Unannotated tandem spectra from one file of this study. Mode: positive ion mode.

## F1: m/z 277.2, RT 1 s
Peak m/z	258.0	244.0	231.1	259.0	243.0	212.1	245.0	242.0	260.0	202.0	232.0	210.0	246.0
rel. int.	100.00	60.21	22.56	19.09	18.63	9.77	8.71	5.65	5.35	5.09	4.48	4.35	3.03

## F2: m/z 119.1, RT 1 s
Peak m/z	57.8	58.8	71.8	72.9	100.9	99.9
rel. int.	100.00	83.01	42.21	11.47	7.34	4.39

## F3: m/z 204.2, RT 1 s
Peak m/z	184.9	142.9	112.8	175.1	116.0	74.0	159.9	172.9	185.7	158.1	159.1	145.0	114.0	186.3	186.9	172.1	143.8	115.0	129.2	162.1	97.3	108.9	85.9	161.2	188.0
rel. int.	100.00	44.34	16.52	11.79	11.38	10.08	9.19	8.78	8.61	8.47	6.45	6.25	6.05	5.88	5.56	5.50	5.49	5.04	3.93	3.82	3.80	3.50	3.45	3.18	3.11

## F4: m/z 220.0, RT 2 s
Peak m/z	118.9	202.1	102.0	201.1	120.2	176.1	116.9	118.0	190.0	207.3	154.8	133.1	197.0	149.1	146.1	89.8	192.2	69.9	86.0	114.1	148.1	101.0	158.7	178.0	174.1	172.2	191.0	202.9
rel. int.	100.00	87.21	71.92	33.08	28.08	24.12	22.42	19.29	18.01	16.61	16.48	15.67	14.69	14.60	13.94	12.84	12.83	12.76	11.61	10.40	9.51	9.43	9.31	8.98	8.69	7.79	7.65	6.67

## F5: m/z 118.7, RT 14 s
Peak m/z	57.8	58.8	71.8	101.0	99.9
rel. int.	100.00	94.24	67.29	11.48	3.07

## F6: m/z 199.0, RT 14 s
Peak m/z	179.9	162.9	180.9	154.0	155.1	137.9	145.0
rel. int.	100.00	23.14	21.53	14.73	3.31	3.17	3.16

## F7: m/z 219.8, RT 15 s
Peak m/z	119.1	202.1	201.2	101.9	116.9	90.0	117.9	177.4	159.1	134.4	202.9	173.0	175.9	83.9	119.9	178.3	174.0	162.2	156.8	145.8	148.1	207.7
rel. int.	100.00	60.21	25.20	24.69	23.58	18.66	13.93	12.32	11.30	9.30	7.46	7.12	6.85	6.82	5.86	5.62	5.62	5.01	4.77	4.27	3.36	3.12

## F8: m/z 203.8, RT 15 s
Peak m/z	142.8	185.0	73.8	186.0	144.0	112.9	158.0	87.9	176.1	129.0	113.8	187.3	86.0	171.8	98.0	175.0	153.9	145.0	114.9	194.9	74.7	100.4	162.1
rel. int.	100.00	90.77	39.75	32.59	30.81	23.05	16.85	15.05	8.54	7.34	6.67	6.34	6.16	5.99	5.59	5.04	4.71	4.56	3.77	3.40	3.23	3.23	3.12

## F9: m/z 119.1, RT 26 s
Peak m/z	57.8	58.8	71.8	100.9	73.0
rel. int.	100.00	60.64	23.74	5.86	4.01

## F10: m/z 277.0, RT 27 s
Peak m/z	258.0	244.0	231.1	259.1	243.0	212.0	245.0	210.0	242.1	260.0	202.0	246.0
rel. int.	100.00	45.48	20.42	16.19	14.86	8.80	7.86	5.24	4.16	4.11	4.08	3.48

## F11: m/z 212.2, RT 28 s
Peak m/z	183.0	195.9	169.0	185.0	156.0	184.2	183.6	170.2	182.0	193.9	131.0	180.3	144.2	168.2
rel. int.	100.00	89.01	19.97	16.43	15.22	12.82	12.35	11.73	11.40	10.44	9.77	8.01	7.48	6.50

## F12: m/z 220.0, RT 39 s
Peak m/z	119.0	202.2	200.9	117.0	176.1	176.9	118.0	89.8	133.0	102.0	211.6	161.1	190.0	183.1	204.2	72.1	177.9	154.8	135.9	146.9	159.1	103.1	146.1	134.8	145.0	148.1	154.2	130.2
rel. int.	100.00	55.62	40.14	28.08	26.81	22.45	20.95	20.62	15.75	15.32	15.26	14.78	9.96	9.53	8.58	8.37	6.82	6.51	5.94	5.56	5.50	5.32	5.11	5.02	4.90	4.82	4.59	4.02

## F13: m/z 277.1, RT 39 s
Peak m/z	258.0	244.0	231.0	259.0	243.0	212.0	245.0	260.0	210.0	242.1	202.0	232.0
rel. int.	100.00	44.26	21.69	17.10	13.10	9.11	6.46	6.30	5.65	3.72	3.39	3.16

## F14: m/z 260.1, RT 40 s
Peak m/z	232.0	244.0	233.0	231.0	211.0	245.0	209.9	243.0	213.0	198.0	216.0	199.0
rel. int.	100.00	56.98	19.09	16.13	13.77	12.63	7.01	6.36	3.99	3.88	3.39	3.09

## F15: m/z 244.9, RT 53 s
Peak m/z	230.0	227.1	228.9	217.0	226.1	181.0	185.0	119.9	198.0	99.9	228.0	216.0	147.0	199.1	155.9	215.1	157.9	202.0	118.0	211.1	199.9	128.9	235.3	186.0	139.9	214.2	187.0	184.1
rel. int.	100.00	86.08	78.66	64.21	52.10	51.90	30.05	25.59	23.46	20.65	14.75	13.87	12.93	12.74	11.73	9.34	8.00	7.35	7.24	7.22	6.96	6.81	6.56	6.26	6.11	5.83	5.26	4.70

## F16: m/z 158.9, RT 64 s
Peak m/z	113.9	111.8	73.9	98.7	114.9	112.9	131.8
rel. int.	100.00	13.54	11.85	5.31	4.78	3.36	3.09

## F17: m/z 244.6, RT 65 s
Peak m/z	229.0	230.0	226.0	227.0	217.0	181.0	185.1	119.9	228.1	99.9	225.0	215.1	198.0	200.0	147.0	211.0	128.9	216.0	199.0	155.9	214.1	202.0	167.9	158.0	210.0	117.9	184.1	120.8
rel. int.	100.00	87.01	71.68	64.75	59.81	47.68	21.15	17.87	17.70	13.17	13.05	9.63	9.06	8.80	7.77	7.53	7.22	7.00	6.36	6.27	6.22	4.93	4.67	4.67	4.31	4.22	4.17	4.00

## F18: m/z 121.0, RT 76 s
Peak m/z	73.8	101.8	58.8	57.9	59.9	103.0	93.0
rel. int.	100.00	85.55	18.65	11.02	6.09	5.73	3.87

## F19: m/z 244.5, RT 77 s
Peak m/z	226.0	228.9	227.0	230.0	217.0	181.0	225.1	185.0	119.9	228.0	215.1	198.0	99.9	199.1	147.0	216.0	210.0	128.9	202.1	200.1	211.1	167.9	155.9	208.9	184.1	214.1	117.9	122.9
rel. int.	100.00	95.70	88.67	84.72	53.91	29.20	25.32	23.13	21.70	17.03	15.42	12.35	12.28	10.98	10.46	9.91	9.31	8.75	7.98	7.90	7.60	7.45	7.09	6.56	6.54	6.51	5.08	4.93

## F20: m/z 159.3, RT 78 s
Peak m/z	113.9	111.9	73.9	114.9	98.8	131.8	112.9
rel. int.	100.00	16.08	13.11	7.54	5.84	5.76	3.75

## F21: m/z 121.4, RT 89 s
Peak m/z	92.9	105.0	94.0	115.4	80.9	112.0	99.9	104.0
rel. int.	100.00	22.30	21.83	13.10	8.95	8.85	4.37	3.68

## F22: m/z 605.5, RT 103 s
Peak m/z	587.0	588.0	330.0	348.0	560.0	355.0	589.0	572.0	331.0	557.1	561.1	586.1
rel. int.	100.00	55.76	35.18	15.99	10.88	10.63	9.13	6.74	5.81	4.97	3.97	3.25

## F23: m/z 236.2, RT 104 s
Peak m/z	165.9	207.0	162.0	109.9	117.9	217.0	189.9	137.8	167.0	208.0	191.0	69.8	218.0	163.0
rel. int.	100.00	58.01	52.44	44.26	28.88	18.99	16.78	14.15	10.54	9.69	7.78	7.47	7.31	6.84

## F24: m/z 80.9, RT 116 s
Peak m/z	69.9	78.8	60.9
rel. int.	100.00	29.32	13.51

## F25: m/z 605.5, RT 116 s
Peak m/z	587.0	588.0	330.0	348.0	354.9	560.1	589.0	331.0	572.0	557.1	561.1	349.0	586.1
rel. int.	100.00	56.64	38.55	17.54	11.63	11.13	9.20	7.03	6.79	5.95	4.48	3.73	3.64

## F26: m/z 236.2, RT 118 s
Peak m/z	165.9	207.0	162.0	109.9	117.9	217.0	190.0	137.9	218.0	208.0	167.0	69.9	163.0	191.0	149.0
rel. int.	100.00	59.42	50.24	41.89	25.90	16.71	15.76	11.17	7.97	7.45	7.42	5.74	4.88	4.35	3.13

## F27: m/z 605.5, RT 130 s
Peak m/z	587.0	588.1	330.0	348.0	560.1	589.0	355.0	331.0	572.0	557.1	561.1
rel. int.	100.00	52.69	31.23	15.67	10.44	9.33	8.97	6.55	5.40	4.49	4.20

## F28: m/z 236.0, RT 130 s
Peak m/z	165.9	207.0	162.0	109.9	117.9	190.0	217.0	137.9	167.0	69.9	218.0	162.9	191.0	208.0	110.9
rel. int.	100.00	59.23	55.66	46.88	26.34	19.34	18.70	15.00	8.17	7.79	7.19	6.34	6.27	6.27	3.66

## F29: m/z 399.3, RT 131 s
Peak m/z	250.0	298.0	381.9	381.1	380.1	270.0	383.1	263.9	356.0	283.1	284.1	207.0	135.9	285.0	354.1
rel. int.	100.00	46.46	44.19	19.48	18.29	11.18	5.90	5.24	4.38	4.01	3.72	3.64	3.59	3.44	3.03

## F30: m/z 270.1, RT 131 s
Peak m/z	253.0	225.1	254.1	207.0	170.0	252.0	150.1	241.2	195.1	233.4
rel. int.	100.00	21.26	15.86	8.50	7.94	7.33	6.77	5.72	4.20	3.24

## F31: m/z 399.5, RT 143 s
Peak m/z	250.0	298.1	382.0	381.1	380.1	270.0	383.1	264.0	271.2	135.9	283.0	356.1
rel. int.	100.00	47.00	39.62	15.65	11.79	8.73	5.55	3.53	3.52	3.35	3.35	3.35

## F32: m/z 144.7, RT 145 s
Peak m/z	97.9	125.9	127.9	83.8	134.9	102.0	96.9	57.9	114.0	99.9	132.2	126.9	117.0	87.9	98.9	84.9	101.0	135.6	115.1	133.2	59.8	116.0	136.4	122.8	92.7
rel. int.	100.00	61.43	56.30	53.32	37.04	26.90	22.27	20.14	13.05	11.86	11.41	11.20	10.97	10.74	10.34	10.13	7.10	6.20	5.70	5.21	4.83	4.53	4.28	3.19	3.04

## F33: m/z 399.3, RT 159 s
Peak m/z	250.0	382.0	298.0	381.1	380.1	270.0	382.9	283.0	354.1	264.0	207.0	284.1	355.9	136.0
rel. int.	100.00	67.09	47.22	25.81	25.00	14.40	6.54	4.79	4.22	3.96	3.90	3.62	3.34	3.09

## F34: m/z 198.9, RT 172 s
Peak m/z	179.9	154.0	162.9	181.0	137.9	155.0	144.9
rel. int.	100.00	37.84	25.49	19.98	5.23	4.72	3.14

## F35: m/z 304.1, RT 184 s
Peak m/z	294.5	295.2	257.0	262.1	287.2	245.0	258.0	286.2	276.1	281.0	296.2	285.1	256.4	279.0
rel. int.	100.00	37.82	17.82	15.61	14.98	13.81	10.50	7.29	5.45	4.83	4.47	3.54	3.44	3.18

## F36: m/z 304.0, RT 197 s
Peak m/z	294.5	295.2	256.9	287.2	262.0	245.0	258.1	286.2	281.0	276.0	278.9	122.8	296.1	285.0
rel. int.	100.00	36.72	26.93	16.04	13.62	12.81	10.38	7.78	5.49	4.89	4.19	3.83	3.74	3.43

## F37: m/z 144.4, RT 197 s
Peak m/z	96.9	127.9	134.5	100.9	125.9	97.9	132.3	101.9	84.0	85.9	124.9	123.2	132.9
rel. int.	100.00	43.41	33.89	28.56	6.76	5.81	4.33	4.22	4.01	3.70	3.68	3.59	3.09

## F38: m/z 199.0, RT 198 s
Peak m/z	179.9	162.9	154.1	180.9	155.0	144.9
rel. int.	100.00	25.71	22.57	17.85	3.94	3.09

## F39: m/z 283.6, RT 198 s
Peak m/z	153.9	151.9	265.1	192.3	193.0	266.0	273.5	150.0	154.9	274.1	152.9	151.1
rel. int.	100.00	77.93	69.97	31.49	14.31	12.27	11.90	11.85	6.27	5.34	3.28	3.08

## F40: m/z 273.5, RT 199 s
Peak m/z	192.5	264.7	193.0	192.0	264.1	183.5
rel. int.	100.00	99.12	76.17	67.09	8.86	5.72

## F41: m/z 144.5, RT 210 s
Peak m/z	97.9	125.9	128.0	134.9	83.9	102.0	126.9	131.8	87.8	96.8	114.0	84.9	122.9	98.9	99.9	100.9	117.0	73.8	60.0	58.0	132.5	116.0	95.9	135.7	129.0
rel. int.	100.00	74.66	73.83	71.78	42.92	28.56	14.61	12.41	12.12	9.58	8.69	8.61	7.62	7.04	7.03	6.98	6.77	6.26	5.87	4.62	3.88	3.74	3.64	3.61	3.06

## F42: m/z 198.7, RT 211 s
Peak m/z	179.9	162.9	154.1	180.9	144.9
rel. int.	100.00	24.23	19.14	10.60	3.09

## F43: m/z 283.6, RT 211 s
Peak m/z	154.0	151.9	265.0	192.2	273.7	193.0	150.0	266.0	273.0	152.9	151.1	154.9
rel. int.	100.00	77.39	72.85	31.37	18.93	13.60	13.24	9.94	4.48	3.93	3.33	3.09

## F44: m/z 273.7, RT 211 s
Peak m/z	192.8	192.1	264.6	265.1	183.9	183.4
rel. int.	100.00	34.20	32.84	18.01	6.74	4.31

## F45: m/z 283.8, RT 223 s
Peak m/z	153.9	151.9	265.0	192.5	266.1	193.1	273.5	154.9	274.0	192.0	152.9	219.0
rel. int.	100.00	78.66	67.87	16.67	13.39	10.63	10.06	7.13	5.43	5.30	4.79	3.05

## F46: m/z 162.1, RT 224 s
Peak m/z	83.9	59.8	143.9	102.8	142.9	132.8	89.9	129.9	101.9	114.9	84.9	116.0	133.9	119.1	117.9	144.9
rel. int.	100.00	84.77	70.12	64.16	49.73	49.29	44.87	42.65	19.70	13.29	7.01	6.10	4.63	3.46	3.45	3.20

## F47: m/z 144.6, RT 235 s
Peak m/z	97.9	125.9	83.9	134.9	102.1	96.9	114.0	117.0	126.9	128.0	57.9	131.2	85.0	131.9	136.7	116.1	129.1	87.9	123.0	100.9	129.9	60.0
rel. int.	100.00	89.65	83.35	44.53	31.37	25.71	22.80	17.50	16.25	15.66	11.85	9.92	8.52	7.11	6.99	6.93	6.71	6.59	5.36	4.93	4.14	3.78

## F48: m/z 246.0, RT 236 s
Peak m/z	230.0	181.0	217.0	228.0	227.0	119.9	229.0	231.0	200.1	99.9	155.9	128.9	185.1	218.0	201.0	186.0	215.0	199.0	236.8	140.1	182.1	158.0	232.1	118.0	203.0	204.1	219.1	210.1
rel. int.	100.00	66.26	63.28	49.61	37.18	33.94	24.65	18.98	16.41	14.66	13.05	11.46	11.28	10.13	8.13	7.90	7.84	7.79	6.92	6.68	6.48	5.33	4.15	4.03	3.81	3.64	3.47	3.40

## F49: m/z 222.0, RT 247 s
Peak m/z	203.0	162.9	203.9	175.0	176.0	204.8	212.7	177.0	178.0	86.0	200.1	205.4	192.2	133.0	185.1	201.1	109.9	116.9	213.4	186.0	193.0	190.9	133.8	161.0	164.9	194.9	118.2	151.2
rel. int.	100.00	67.09	65.28	35.01	30.08	29.25	18.63	17.88	14.90	14.11	13.85	12.98	9.68	9.08	8.96	8.15	6.84	6.84	6.84	6.60	6.20	6.15	5.91	5.61	5.60	5.55	5.07	4.94

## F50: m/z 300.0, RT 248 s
Peak m/z	281.0	167.8	169.9	282.0	276.0	255.0	270.9	283.1	168.9
rel. int.	100.00	64.40	35.42	16.83	9.08	6.63	3.74	3.74	3.70

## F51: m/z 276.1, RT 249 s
Peak m/z	258.1	231.1	244.0	242.0	242.8	202.1	259.0	216.2	158.7	243.4	245.0	227.9	212.0	203.1	184.8	215.1	226.9	260.9	136.2	183.7	232.0	156.0	226.3	182.4
rel. int.	100.00	75.20	73.54	18.54	18.44	17.07	13.78	13.49	12.48	12.40	11.66	8.81	8.25	7.92	7.59	6.97	6.40	6.02	5.58	5.35	4.35	4.16	3.63	3.02

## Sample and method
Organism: Streptomyces roseosporus
Mass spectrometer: LTQ FT
Study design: Streptomyces roseosporus colonies grown on agar were treated with an actinobacterial signaling metabolite and compared with untreated controls. Colonies were sampled by nanoDESI-MS over several days to follow the effect of the signal.
This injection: treatment: actinobacterial signaling metabolite (HYM); method: nanoDESI-MS, LTQ FT; medium: agar medium; extract: polar; material: colony on agar; time: day 2
Project: Streptomyces roseosporus vs. bacterial signaling metabolite
